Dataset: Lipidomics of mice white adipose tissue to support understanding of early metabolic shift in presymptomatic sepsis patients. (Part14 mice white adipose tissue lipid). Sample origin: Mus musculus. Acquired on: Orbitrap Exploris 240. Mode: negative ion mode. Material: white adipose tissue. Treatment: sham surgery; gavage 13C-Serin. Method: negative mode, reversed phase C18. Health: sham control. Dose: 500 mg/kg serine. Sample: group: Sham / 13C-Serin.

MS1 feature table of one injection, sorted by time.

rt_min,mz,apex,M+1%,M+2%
14.21,1057.636,1.7e5,78,-
14.21,1451.206,1.6e5,-,-
14.21,1367.216,1.5e5,-,-
14.21,299.044,1.5e5,-,-
14.21,944.663,1.4e5,-,-
14.21,756.666,1.4e5,-,-
14.21,1335.306,1.4e5,109,-
14.22,894.619,3.7e5,45,-
14.22,849.661,3.3e5,48,46
14.22,962.608,1.9e5,60,-
14.22,989.649,1.7e5,78,-
14.23,905.660,1.6e5,-,-
14.24,956.655,8.6e5,60,20
14.24,754.656,3.8e5,-,-
14.24,878.640,2.7e5,71,42
14.24,865.660,1.7e5,-,-
14.24,964.700,1.6e5,58,-
14.24,1018.626,1.4e5,48,-
14.24,946.625,1.4e5,69,62
14.25,941.674,3.0e5,-,-
14.25,1024.643,2.8e5,61,22
14.25,826.676,1.8e5,58,-
14.25,1008.668,1.4e5,-,-
14.26,1159.166,5.1e5,68,-
14.26,685.543,4.6e5,34,-
14.26,757.503,4.2e5,40,-
14.26,753.530,2.4e5,-,-
14.26,776.429,2.2e5,43,-
14.26,714.616,1.7e5,45,-
14.27,874.638,7.4e5,48,18
14.27,766.400,5.1e5,43,67
14.27,760.367,2.1e5,31,-
14.28,756.372,5.8e5,51,104
14.28,1006.672,4.2e5,65,-
14.28,755.528,1.7e5,-,-
14.28,1074.660,1.5e5,66,-
14.28,968.193,1.3e5,65,-
14.29,729.633,7.6e5,-,-
14.29,1278.209,5.2e5,64,59
14.29,680.619,4.6e5,43,12
14.29,817.574,3.4e5,56,-
14.29,785.563,2.5e5,52,50
14.29,494.106,2.3e5,-,-
14.29,1258.151,2.2e5,78,93
14.29,1361.210,1.9e5,106,-
14.29,1286.247,1.9e5,99,105
14.29,1423.173,1.4e5,-,-
14.29,748.606,1.4e5,-,-
14.30,1268.177,6.5e5,86,69
14.30,1276.212,4.0e5,102,-
14.30,1266.174,4.0e5,108,-
14.30,1257.287,3.8e5,106,97
14.30,492.109,2.6e5,-,-
14.30,502.138,2.0e5,-,-
14.30,671.594,1.7e5,-,-
14.30,527.483,1.5e5,-,-
14.30,767.617,1.3e5,-,-
14.31,844.687,4.0e5,56,-
14.31,654.604,3.0e5,50,-
14.32,789.489,6.4e5,52,68
14.32,827.464,3.1e5,46,-
14.32,825.466,2.7e5,46,-
14.32,834.659,1.3e5,-,-
14.34,664.623,9.5e5,51,11
14.34,799.518,7.1e5,46,-
14.34,809.547,5.5e5,63,15
14.34,824.607,3.6e5,65,-
14.34,752.640,2.3e5,-,-
14.34,724.609,2.0e5,-,-
14.34,1307.271,2.0e5,118,109
14.34,1376.261,1.8e5,94,64
14.34,846.606,1.6e5,-,-
14.34,768.588,1.4e5,-,-
14.34,1424.175,1.3e5,-,-
14.35,826.634,6.4e5,54,-
14.35,982.673,5.4e5,63,20
14.35,882.702,2.6e5,64,-
14.35,1353.191,2.1e5,-,-
14.35,902.730,1.9e5,57,-
14.35,904.657,1.5e5,-,-
14.36,755.652,5.9e5,49,-
14.36,730.634,3.6e5,59,-
14.36,771.478,2.8e5,63,78
14.36,638.609,2.3e5,-,-
14.36,1356.189,2.2e5,-,-
14.36,1010.823,2.1e5,79,-
14.36,201.071,1.4e5,-,-
14.37,674.586,8.2e5,48,33
14.37,705.597,3.8e5,46,-
14.37,781.506,3.2e5,62,38
14.37,791.537,2.9e5,43,-
14.37,1050.660,2.3e5,59,-
14.37,837.465,1.9e5,38,89
14.37,685.591,1.9e5,-,-
14.37,754.654,1.6e5,-,-
14.37,1368.150,1.4e5,-,-
14.38,800.617,9.8e5,52,19
14.38,811.517,4.9e5,54,48
14.38,821.547,4.9e5,54,15
14.38,992.662,3.2e5,52,-
14.38,836.609,3.0e5,74,19
14.38,806.596,2.9e5,56,-
14.38,868.604,2.0e5,-,-
14.38,858.609,1.7e5,-,-
14.38,816.641,1.6e5,-,-
14.38,1414.154,1.5e5,97,79
14.38,786.628,1.3e5,-,-
14.39,873.676,4.3e5,40,-
14.39,801.486,3.8e5,48,67
14.39,804.636,3.7e5,43,-
14.39,736.646,3.6e5,48,-
14.39,1311.184,2.7e5,57,39
14.39,780.584,2.5e5,59,-
14.39,726.616,2.2e5,-,-
14.39,765.521,1.9e5,38,-
14.39,1397.236,1.5e5,137,-
14.39,1060.650,1.5e5,-,-
14.39,955.605,1.4e5,54,-
14.40,650.608,8.2e5,42,-
14.40,1308.185,5.0e5,102,-
14.40,785.502,3.6e5,57,42
14.40,775.473,2.9e5,52,78
14.40,755.491,2.7e5,57,-
14.40,679.582,2.4e5,56,-
14.40,745.462,2.3e5,58,88
14.40,810.593,1.9e5,-,-
14.40,929.693,1.9e5,57,-
14.41,795.531,3.0e5,57,-
14.41,918.619,2.2e5,65,-
14.42,1098.202,2.7e5,100,80
14.42,1187.252,2.6e5,114,-
14.42,1097.201,2.4e5,-,-
14.42,1302.245,1.5e5,96,62
14.43,728.640,1.9e5,65,-
14.44,1412.335,9.9e5,130,-
14.44,1385.319,9.5e5,133,-
14.44,1463.333,8.6e5,124,-
14.44,1474.206,8.0e5,134,-
14.44,224.027,6.9e5,-,-
14.44,876.668,6.5e5,58,16
14.44,225.025,6.2e5,-,-
14.44,297.047,5.5e5,-,-
14.44,240.058,3.7e5,-,-
14.44,241.056,3.0e5,-,-
14.44,387.097,2.7e5,29,-
14.44,1421.345,1.9e5,103,-
14.44,1409.327,1.4e5,99,78
14.46,1484.235,9.9e5,130,-
14.46,1494.263,4.4e5,129,-
14.46,874.702,3.6e5,42,-
14.46,1099.272,1.6e5,110,-
14.46,967.196,1.4e5,46,-
14.47,902.684,7.0e5,53,17
14.47,1236.256,1.4e5,-,-
14.48,873.707,2.6e5,-,-
14.48,940.701,2.1e5,95,-
14.48,763.604,1.9e5,-,-
14.48,970.671,1.4e5,71,-
14.49,826.633,5.4e5,54,13
14.49,719.579,2.0e5,48,-
14.50,792.405,1.8e5,38,-
14.50,790.408,1.4e5,58,-
14.50,229.874,1.3e5,-,-
14.51,215.868,2.1e5,-,-
14.52,207.837,3.6e5,-,-
14.52,205.840,3.4e5,-,-
14.52,1293.225,2.2e5,119,-
14.52,217.866,1.4e5,-,-
14.53,1247.218,6.4e5,112,-
14.53,494.106,1.5e5,23,-
14.54,219.845,3.7e5,-,-
14.54,221.842,2.8e5,-,-
14.56,848.674,5.7e5,58,41
14.56,684.607,4.3e5,-,-
14.56,926.690,4.2e5,58,26
14.56,762.623,2.5e5,68,25
14.56,875.691,2.3e5,50,-
14.56,994.677,1.4e5,53,-
14.57,685.610,6.1e5,47,21
14.57,1159.166,5.7e5,69,43
14.57,502.138,2.4e5,-,-
14.58,658.591,5.7e5,41,33
14.58,1157.167,4.8e5,-,-
14.58,736.606,3.2e5,50,-
14.58,1009.747,1.6e5,69,33
14.59,741.636,6.2e5,47,14
14.59,792.632,6.0e5,52,12
14.59,1342.196,5.4e5,86,73
14.59,1331.305,3.0e5,110,105
14.59,1340.188,3.0e5,107,-
14.59,1350.232,3.0e5,114,-
14.59,1233.256,2.9e5,108,-
14.59,1332.170,1.8e5,88,91
14.59,678.639,1.7e5,50,-
14.59,813.533,1.4e5,42,34
14.59,823.563,1.4e5,47,-
14.60,806.649,5.2e5,46,16
14.60,755.652,5.1e5,44,12
14.60,748.402,5.0e5,44,-
14.60,1030.746,3.2e5,63,30
14.60,852.646,1.9e5,63,-
14.60,1383.294,1.7e5,62,47
14.60,758.606,1.5e5,54,-
14.60,781.544,1.3e5,47,-
14.61,1098.201,2.3e5,95,66
14.62,688.601,3.9e5,48,36
14.62,706.636,3.1e5,57,-
14.62,766.618,2.7e5,50,-
14.62,753.637,2.2e5,51,-
14.62,1097.200,2.0e5,-,-
14.62,814.633,1.8e5,51,-
14.63,726.617,4.7e5,-,-
14.63,870.703,2.6e5,63,-
14.63,804.633,2.5e5,54,-
14.64,727.620,7.7e5,-,-
14.64,697.610,6.1e5,-,-
14.64,748.607,4.1e5,55,-
14.64,769.507,2.2e5,43,-
14.64,759.478,1.8e5,50,72
14.64,779.537,1.7e5,43,-
14.65,670.591,8.6e5,41,34
14.65,778.617,6.5e5,46,23
14.65,799.518,2.2e5,46,36
14.65,809.546,2.0e5,46,-
14.67,313.078,9.8e5,22,16
14.67,1459.335,6.1e5,130,-
14.67,1486.354,5.7e5,119,-
14.67,297.047,4.2e5,-,-
14.67,664.623,4.0e5,48,15
14.67,225.025,3.8e5,-,-
14.67,1397.235,2.1e5,127,-
14.67,241.056,1.8e5,-,-
14.68,958.672,5.6e5,55,21
14.68,224.027,5.0e5,10,-
14.68,240.059,2.2e5,-,-
14.68,1026.660,2.2e5,74,15
14.68,1174.289,1.7e5,106,52
14.68,880.655,1.5e5,51,35
14.68,1173.288,1.4e5,-,-
14.71,1052.675,3.7e5,57,22
14.71,906.671,2.7e5,71,52
14.71,974.657,2.3e5,57,46
14.71,299.002,1.6e5,-,-
14.71,1046.658,1.5e5,51,-
14.71,933.690,1.4e5,57,-
14.72,887.721,2.6e5,63,17
14.72,743.139,2.1e5,64,52
14.72,1120.662,1.7e5,86,-
14.72,271.921,1.3e5,-,-
14.75,794.432,2.9e5,49,72
14.75,1400.235,2.6e5,74,-
14.76,784.403,4.6e5,38,85
14.76,713.574,4.0e5,41,14
14.76,848.770,1.6e5,67,23
14.76,788.398,1.6e5,39,-
14.76,781.562,1.5e5,40,-
14.78,740.677,4.4e5,54,12
14.78,808.663,1.3e5,57,-
14.79,730.648,2.4e5,45,35
14.82,1187.251,4.6e5,116,-
14.82,724.646,3.7e5,51,-
14.82,738.662,2.6e5,49,-
14.82,672.607,2.1e5,40,39
14.82,714.617,1.7e5,54,31
14.83,682.635,8.0e5,48,12
14.83,906.478,4.7e5,58,70
14.83,1416.221,3.5e5,81,74
14.83,896.449,2.8e5,61,106
14.83,1097.201,2.0e5,107,99
14.83,1414.225,1.7e5,126,-
14.83,1405.326,1.7e5,121,-
14.84,1158.168,7.4e5,92,73
14.84,1157.167,5.8e5,-,-
14.84,916.507,3.6e5,57,44
14.84,926.536,2.7e5,58,24
14.84,896.635,2.2e5,50,18
14.84,771.585,2.1e5,57,34
14.84,897.582,1.5e5,60,-
14.84,1424.251,1.3e5,97,-
14.85,720.651,4.0e5,56,18
14.85,713.651,1.6e5,25,-
14.86,884.718,3.3e5,63,21
14.87,239.060,5.5e5,-,-
14.87,313.078,4.3e5,21,16
14.87,224.027,2.6e5,-,-
14.87,297.047,2.5e5,15,-
14.87,225.025,1.9e5,-,-
14.88,804.708,2.9e5,59,19
14.90,762.622,5.9e5,52,11
14.90,793.552,2.7e5,49,14
14.90,980.730,1.6e5,63,16
14.91,783.523,3.5e5,55,35
14.91,874.690,2.5e5,60,-
14.91,773.494,2.3e5,56,65
14.94,1337.268,1.7e5,109,-
14.94,209.834,1.5e5,-,-
14.95,205.840,4.2e5,-,-
14.95,207.837,4.1e5,-,-
14.95,229.921,2.1e5,-,-
14.96,1098.202,1.3e5,98,61
14.97,817.650,7.2e5,60,21
14.97,231.918,1.4e5,-,-
15.00,876.705,1.7e5,55,25
15.01,886.735,1.3e5,63,20
15.04,713.641,3.7e5,54,17
15.04,764.638,1.9e5,46,11
15.05,686.622,5.1e5,48,36
15.06,224.027,1.6e5,-,-
15.06,776.433,1.4e5,39,-
15.06,297.047,1.4e5,-,-
15.10,918.716,2.6e5,65,21
15.10,740.677,1.3e5,47,-
15.12,708.651,4.1e5,52,-
15.12,698.622,1.4e5,49,37
15.15,261.892,3.3e5,-,-
15.17,1471.962,2.7e5,89,-
15.17,1421.949,2.4e5,87,40
15.22,1447.964,7.3e5,93,40
15.22,1469.946,2.1e5,87,-
15.25,223.028,7.1e5,-,-
15.30,1008.761,1.3e5,61,25
15.32,722.666,6.2e5,49,16
15.32,712.638,2.1e5,54,44
15.32,739.657,1.9e5,44,-
15.32,1371.932,1.9e5,79,38
15.32,790.653,1.4e5,57,13
15.37,1397.948,2.6e5,85,42
15.39,1473.978,2.9e5,89,-
15.40,1423.965,4.2e5,94,46
15.41,223.028,5.7e5,-,-
15.45,1449.980,8.7e5,85,40
15.45,1471.962,2.4e5,95,-
15.47,724.682,2.2e5,50,15
15.49,1475.996,3.9e5,88,45
15.53,263.889,2.2e5,-,-
15.58,1373.948,1.5e5,87,38
15.60,1399.964,4.1e5,85,43
15.63,1425.980,6.9e5,85,39
15.64,1447.962,2.3e5,82,-
15.66,1451.995,9.4e5,88,41
15.66,492.109,2.0e5,-,-
15.66,494.106,1.7e5,28,34
15.67,1473.978,2.7e5,93,-
15.67,502.138,2.6e5,25,69
15.70,1478.011,3.2e5,91,45
15.84,1401.980,3.9e5,88,36
15.86,1427.996,6.3e5,85,41
15.86,1449.977,1.9e5,92,-
15.88,1454.011,4.8e5,90,43
15.89,1475.993,1.5e5,85,-
16.07,1403.995,2.6e5,88,43
16.08,1430.011,2.3e5,86,45
16.11,1456.027,1.5e5,85,42
16.50,303.939,1.3e5,-,-
16.87,514.893,1.6e5,-,-
16.97,303.939,1.4e5,-,-
19.21,231.932,2.0e5,-,-
20.08,265.951,2.0e5,-,-
20.37,401.925,1.7e5,-,-
20.52,469.913,1.4e5,-,-
20.69,238.932,2.6e5,-,-
20.72,333.938,2.3e5,-,-
20.83,212.911,1.4e5,-,-
20.92,367.906,2.2e5,-,-
20.95,343.994,2.4e5,-,-
20.95,510.881,2.2e5,-,-
20.98,306.919,3.3e5,-,-
20.99,442.894,2.5e5,-,-
20.99,578.869,2.3e5,-,-
20.99,374.906,2.2e5,-,-
20.99,646.856,1.8e5,-,-
21.00,215.868,3.1e5,-,-
21.00,239.949,2.6e5,-,-
21.00,217.865,2.2e5,-,-
21.00,714.842,1.7e5,-,-
21.00,488.828,1.6e5,-,-
21.00,503.881,1.5e5,-,-
21.01,439.888,4.5e5,-,-
21.01,507.876,2.9e5,-,-
21.01,643.850,2.6e5,-,-
21.01,711.838,2.6e5,-,-
21.01,575.863,2.4e5,-,-
21.01,779.824,2.2e5,-,-
21.01,757.832,1.6e5,-,-
21.01,847.812,1.5e5,-,-
21.01,915.799,1.4e5,72,-
21.01,624.803,1.4e5,-,-
21.01,410.812,1.4e5,-,-
21.02,656.884,7.8e5,12,-
21.02,371.901,5.5e5,-,-
21.02,724.872,5.3e5,16,-
21.02,430.928,4.5e5,18,14
21.02,604.871,4.2e5,-,-
21.02,792.859,4.0e5,19,-
21.02,634.890,3.9e5,27,16
21.02,203.087,3.1e5,-,-
21.02,702.877,3.0e5,27,32
21.02,770.864,2.7e5,-,-
21.02,876.821,2.5e5,31,-
21.02,928.834,2.1e5,-,-
